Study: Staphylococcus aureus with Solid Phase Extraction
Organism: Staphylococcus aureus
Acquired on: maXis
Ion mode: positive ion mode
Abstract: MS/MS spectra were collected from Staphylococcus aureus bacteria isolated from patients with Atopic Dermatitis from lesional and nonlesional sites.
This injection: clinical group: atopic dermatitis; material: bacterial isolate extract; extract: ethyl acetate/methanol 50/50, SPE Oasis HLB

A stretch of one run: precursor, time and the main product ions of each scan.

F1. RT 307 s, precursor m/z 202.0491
97.9904 95
143.1033 84
197.0095 69
202.0492 999

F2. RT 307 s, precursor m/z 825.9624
227.0652 62
247.0901 65
250.8796 62
263.9104 67
328.9064 59
332.9669 74
333.9439 98
335.9089 51
337.8905 59
338.8976 60
436.9263 53
449.9200 82
469.9265 73
474.9105 80
525.9115 51
581.9235 73
582.9395 92
583.9545 91
693.8730 79
693.9553 86
789.9670 62
825.9665 999

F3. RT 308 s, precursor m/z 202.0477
87.0344 125
115.9980 238
156.1045 164
159.9524 258
177.9830 347
179.9386 66
202.0484 999

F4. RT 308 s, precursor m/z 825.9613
175.9814 112
245.8901 67
247.9025 114
256.9230 109
321.9296 97
331.1506 87
336.8907 64
337.8853 64
378.8797 69
434.4349 77
449.9019 91
450.9218 74
451.9180 71
561.9310 133
562.7443 67
581.8607 67
581.9449 99
583.9385 91
587.9466 91
599.9625 62
627.6567 112
825.9601 999

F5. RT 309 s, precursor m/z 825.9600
163.0003 134
247.8918 96
263.9049 91
266.8871 216
285.0048 84
290.9264 159
346.9240 98
358.8773 105
378.8964 80
429.9136 184
447.9212 109
449.9171 96
453.1956 109
469.9122 77
553.9196 89
555.0602 91
581.8802 93
581.9421 228
609.4081 134
657.9944 91
693.9514 232
825.9656 999

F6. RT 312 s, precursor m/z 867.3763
453.1631 999
454.1678 291
455.1659 160
456.1743 41

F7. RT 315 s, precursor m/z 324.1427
123.1155 151
139.1043 151
155.0236 151
162.1013 172
168.1444 151
185.1569 144
205.1191 151
211.9903 176
224.9255 162
228.9781 130
265.2442 169
267.2654 239
277.1347 535
279.1623 137
285.2810 109
287.0468 169
308.3064 77
324.1439 999

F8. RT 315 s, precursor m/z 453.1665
115.9607 117
178.8840 115
195.1252 101
335.1924 115
338.9560 90
370.1760 49
370.3694 35
395.2079 106
414.2500 175
453.1706 999

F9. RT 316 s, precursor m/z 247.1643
124.0867 999
131.8560 55
190.1295 147
207.1418 134

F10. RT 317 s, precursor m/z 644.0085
201.0733 89
222.9010 103
299.0369 92
303.1872 138
339.2278 151
343.2126 86
383.2226 92
450.7478 43
467.9244 140
510.1954 84
542.7014 51
562.6151 49
562.7842 103
602.8557 32
644.0065 999

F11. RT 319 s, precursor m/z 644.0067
217.0591 125
272.9124 45
343.1905 144
373.2631 91
422.4592 140
437.1946 212
451.1674 91
504.6839 110
550.7187 106
565.0484 125
582.2597 98
586.0857 72
599.7650 110
622.0446 140
644.0121 999

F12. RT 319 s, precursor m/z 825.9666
226.9512 89
245.8896 69
245.9363 72
250.8991 91
259.0602 76
281.9064 93
322.9298 98
335.9058 84
337.8956 77
382.1361 115
420.9148 69
534.9996 77
561.9188 72
566.2621 101
577.9816 69
658.9569 69
674.0781 69
693.9243 113
694.9263 83
695.3243 86
822.0126 95
825.9642 999

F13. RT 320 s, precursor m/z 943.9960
171.0606 95
267.1849 50
293.1655 65
386.1862 16
426.9513 40
480.8647 71
540.2466 18
644.0251 76
644.0665 47
745.9322 32
784.8010 38
794.4098 41
822.9021 41
897.1135 26
939.1464 24
941.6219 43
943.9919 999

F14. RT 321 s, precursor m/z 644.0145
244.1171 125
318.8506 185
320.9428 119
338.8371 43
465.8608 43
558.1495 119
585.1292 64
630.3011 162
644.0090 999

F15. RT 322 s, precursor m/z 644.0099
113.0603 135
123.1168 140
253.1362 108
262.9911 135
387.1745 88
388.8773 54
393.2874 125
412.9167 81
467.2755 81
508.8094 137
509.0634 83
509.1386 64
556.0707 81
578.2311 105
581.1970 132
583.3829 69
587.8533 76
600.3654 125
602.0267 91
606.9762 64
618.9869 61
644.0082 999

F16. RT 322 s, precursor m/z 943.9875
97.9153 59
141.0654 232
171.1513 120
258.9481 76
272.8338 48
280.0322 87
307.9854 48
323.1384 115
391.8807 99
413.0166 107
625.8423 66
639.3658 74
669.1581 82
700.8651 76
757.0859 66
927.1819 74
941.0172 66
943.9958 999

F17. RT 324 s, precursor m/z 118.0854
117.9371 129
118.0878 999
118.1249 152

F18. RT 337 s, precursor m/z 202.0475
115.9796 103
143.0121 75
162.0123 120
177.9452 82
178.9734 110
202.0493 999

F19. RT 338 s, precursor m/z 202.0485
143.9843 94
159.9703 211
177.9767 172
202.0481 999

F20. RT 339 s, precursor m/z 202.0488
113.9623 116
150.9515 119
157.0917 130
202.0493 999

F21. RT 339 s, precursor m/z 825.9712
228.8853 63
238.9535 70
266.8789 68
321.9116 103
330.9618 67
335.9065 58
337.9011 270
348.9662 110
386.9532 58
449.8963 70
451.8575 55
469.8816 83
471.8944 57
471.9119 73
485.0903 123
504.9843 63
553.9750 77
561.9045 67
581.9281 57
693.9412 72
822.0250 78
825.9682 999

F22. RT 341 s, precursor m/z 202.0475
159.9733 249
160.9294 149
162.0081 164
162.1131 109
178.9788 128
202.0496 999

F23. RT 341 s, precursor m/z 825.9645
162.0702 140
175.9881 94
245.8984 153
254.9199 85
263.9147 72
266.8822 153
278.9083 98
331.9088 77
339.2186 94
358.8843 92
398.8864 72
447.9386 94
452.2537 106
538.1135 94
579.9308 124
581.8939 98
581.9615 134
584.9494 74
693.9473 198
729.2324 74
768.5021 109
825.9659 999

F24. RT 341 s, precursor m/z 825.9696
229.9357 71
245.8880 155
263.9016 75
265.8936 55
266.8935 93
290.9559 80
299.9374 67
317.8897 73
337.8919 98
359.8992 66
415.9951 71
427.9186 66
443.1796 129
449.9196 73
469.9166 66
573.0057 60
587.2460 67
664.2501 91
693.9119 89
693.9417 98
789.9953 58
825.9785 999

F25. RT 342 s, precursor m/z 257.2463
85.1018 999
97.0996 714
112.0833 388
165.1294 381
196.1030 428
197.0827 515
215.1378 325

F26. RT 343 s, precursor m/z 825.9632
175.9880 89
209.0722 72
238.9282 104
245.8915 94
247.8911 52
337.8958 78
346.9157 66
371.1580 53
424.8901 64
433.8107 58
447.9171 74
449.9264 72
471.8663 63
581.9308 99
592.4494 74
655.9772 78
674.8879 61
675.9865 61
693.9520 141
695.9509 56
785.1071 53
825.9681 999

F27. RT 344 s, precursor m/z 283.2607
81.0733 204
97.0952 277
139.1167 254
153.1009 223
165.0918 268
184.0999 254
186.1529 295
243.1368 999
265.2521 259
268.1362 200

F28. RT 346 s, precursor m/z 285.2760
125.0971 100
159.0008 43
187.1845 219
217.0905 73
243.2039 158
269.1847 79
285.2762 999

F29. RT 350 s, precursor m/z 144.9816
121.9638 142
122.0062 152
131.9670 126
144.9833 999

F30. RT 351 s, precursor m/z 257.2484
89.0564 843
217.0836 578
219.0103 781
237.2368 999
